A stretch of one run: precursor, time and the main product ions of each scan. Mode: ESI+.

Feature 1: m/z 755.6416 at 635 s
59.063 15
151.148 1
327.208 3
369.352 17
409.388 2
410.376 1
614.549 2
695.546 2
695.572 2
696.545 2
696.575 29
696.618 2
697.572 3
697.598 3
755.641 100

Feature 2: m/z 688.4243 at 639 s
243.215 6
369.353 100
671.505 6
688.431 11

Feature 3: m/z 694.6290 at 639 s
369.352 6
370.355 28
371.357 39
372.361 27
373.366 8
579.535 100
694.632 29

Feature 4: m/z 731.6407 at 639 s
59.062 11
136.120 1
383.354 3
383.367 5
384.350 1
384.376 14
385.375 18
386.359 1
386.379 2
409.393 2
714.606 3
714.652 2
731.644 100

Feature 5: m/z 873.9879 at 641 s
369.357 25
573.482 88
574.486 75
575.492 84
575.532 41
576.474 8
576.505 100
577.509 14
578.516 10
578.534 8
599.506 17
600.477 8
600.499 46
601.511 73
602.521 48
603.516 13
603.551 4
616.633 8
758.546 37
786.583 36
786.611 24
786.634 19
856.716 15
856.736 37

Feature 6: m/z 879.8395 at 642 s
577.515 16
578.521 61
579.525 100
580.529 77
603.532 6
604.537 32
605.541 65
606.543 57
862.782 7

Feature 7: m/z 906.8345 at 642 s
577.511 2
578.512 2
579.523 2
580.536 2
581.527 1
603.533 3
604.535 9
605.540 19
606.545 23
607.547 16
608.564 2
609.560 2
629.544 1
631.561 2
632.562 3
633.566 2
889.793 3
906.831 100

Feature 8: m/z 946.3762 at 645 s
74.098 1
88.112 14
149.023 1
205.083 2
206.085 1
279.157 6
280.163 3
281.163 1
369.356 3
599.536 1
601.512 1
603.545 1
608.840 1
609.836 1
609.861 5
610.855 3
610.870 5
611.880 5
612.859 1
612.885 2
623.493 1
639.896 1
640.915 2
641.918 14
642.931 13
643.939 9
644.932 3
645.960 1
649.511 1
667.621 1
667.641 1
668.622 2
907.770 4
943.820 1
943.872 1
946.385 100

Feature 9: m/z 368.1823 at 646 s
88.114 100
89.117 39
102.092 5
199.965 5
323.316 7
351.236 6
351.292 8

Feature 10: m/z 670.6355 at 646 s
369.354 13
370.355 63
371.358 100
372.362 82
373.363 24
670.629 90

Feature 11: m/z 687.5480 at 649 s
113.133 1
149.023 7
150.028 2
167.032 2
205.086 1
206.088 1
261.152 1
262.157 1
279.161 5
280.165 4
369.355 1
383.373 1
391.286 11
392.289 14
408.326 1
687.546 100

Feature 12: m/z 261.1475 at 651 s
81.070 5
88.110 17
98.976 100
99.976 24
135.118 21
139.998 7
140.974 29
142.038 86
156.989 8
159.002 23
160.003 42
160.018 15
160.031 8
201.053 9
208.173 26
226.140 64
244.188 66

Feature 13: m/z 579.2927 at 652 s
301.141 100
579.293 20

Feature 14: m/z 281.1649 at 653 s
121.029 4
149.023 59
150.027 80
151.028 100
206.089 7
207.092 15
281.165 22

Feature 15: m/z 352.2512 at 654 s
74.098 100
352.249 46

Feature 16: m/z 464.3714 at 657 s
74.097 88
88.111 5
223.066 6
341.015 8
343.016 14
429.248 4
431.070 12
447.112 14
464.369 100

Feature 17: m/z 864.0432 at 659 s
563.540 51
564.544 100
565.555 7
566.558 13
576.504 4
589.554 8
590.558 20
592.570 12
603.531 5
604.539 12
846.799 18

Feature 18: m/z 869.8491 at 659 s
579.533 15
580.539 57
581.542 100
582.545 83

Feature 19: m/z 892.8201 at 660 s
323.098 1
549.488 1
563.504 3
565.515 1
575.381 2
577.518 11
579.532 3
591.535 11
593.549 14
605.546 7
607.568 2
619.563 21
621.586 2
633.581 2
827.665 7
845.671 2
857.709 7
875.716 2
892.832 100

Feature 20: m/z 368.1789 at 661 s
88.113 100
89.116 50
90.119 6

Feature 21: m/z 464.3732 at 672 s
74.098 75
88.114 7
301.144 4
341.003 3
343.014 13
391.277 6
429.078 4
447.109 8
464.370 100

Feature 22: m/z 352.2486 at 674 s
74.097 100
352.247 39

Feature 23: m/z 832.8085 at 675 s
184.072 2
533.534 4
533.556 3
535.541 45
559.546 29
561.559 10
773.507 8
773.542 4
832.808 100

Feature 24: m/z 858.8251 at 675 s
535.544 2
557.529 1
559.541 15
561.560 22
563.579 6
585.559 4
587.562 1
763.511 1
841.808 5
858.822 100

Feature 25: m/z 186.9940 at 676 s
88.021 7
88.111 5
104.993 100
105.028 6
127.958 13
145.966 6
169.966 20
186.994 54

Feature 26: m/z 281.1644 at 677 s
149.023 58
150.027 81
151.028 100
206.088 7
207.092 18
281.165 21

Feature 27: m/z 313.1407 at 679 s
91.054 76
104.993 4
105.027 9
121.028 5
149.023 100
170.122 4
187.031 10
205.085 30
226.986 14
244.955 4
269.034 26
281.244 6
295.179 6
313.145 44

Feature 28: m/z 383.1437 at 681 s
301.140 100
383.144 10

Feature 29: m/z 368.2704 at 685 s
88.112 100
89.116 50
90.119 7
368.268 58

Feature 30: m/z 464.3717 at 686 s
74.098 76
301.138 10
341.011 3
343.016 5
431.078 9
447.117 15
464.373 100

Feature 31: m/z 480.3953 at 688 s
88.112 70
89.115 33
90.120 4
167.993 13
445.373 5
462.244 7
480.393 100

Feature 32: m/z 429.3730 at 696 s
59.060 1
88.113 1
102.130 1
137.096 1
149.097 1
163.111 4
165.090 16
175.114 1
177.088 2
179.111 1
187.108 1
191.105 2
201.125 1
205.122 2
219.137 2
233.159 1
247.164 1
275.195 1
303.228 1
331.267 1
346.982 1
359.300 1
367.040 1
369.355 1
369.960 1
371.160 1
383.328 1
384.205 1
384.980 1
401.353 1
411.361 1
412.309 1
429.371 100

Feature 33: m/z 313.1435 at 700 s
91.055 79
105.029 20
149.023 100
187.030 7
205.085 35
226.986 14
230.940 4
239.070 5
269.035 39
313.146 65

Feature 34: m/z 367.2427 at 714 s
88.113 100
89.116 35

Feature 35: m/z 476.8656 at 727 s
88.114 15
105.029 14
128.952 31
186.993 15
187.029 16
187.039 14
199.130 47
226.987 42
232.982 14
244.952 30
263.060 17
268.997 40
269.034 100
301.137 53
312.968 12
313.024 38
370.120 13
372.900 16
372.939 66
388.980 13
394.945 19
398.839 21
416.835 11
416.896 19
416.932 33
416.975 22
432.960 11
433.028 49
433.053 45
459.281 56
460.284 42

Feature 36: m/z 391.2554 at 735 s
149.023 100
167.033 15
279.159 9

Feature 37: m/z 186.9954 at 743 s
104.992 100
127.955 10
145.098 4
169.966 14
186.994 48

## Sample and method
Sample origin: Mus musculus
Sample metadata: time: 16 weeks of age; strain: C57BL/6; material: plasma; treatment: control diet
Data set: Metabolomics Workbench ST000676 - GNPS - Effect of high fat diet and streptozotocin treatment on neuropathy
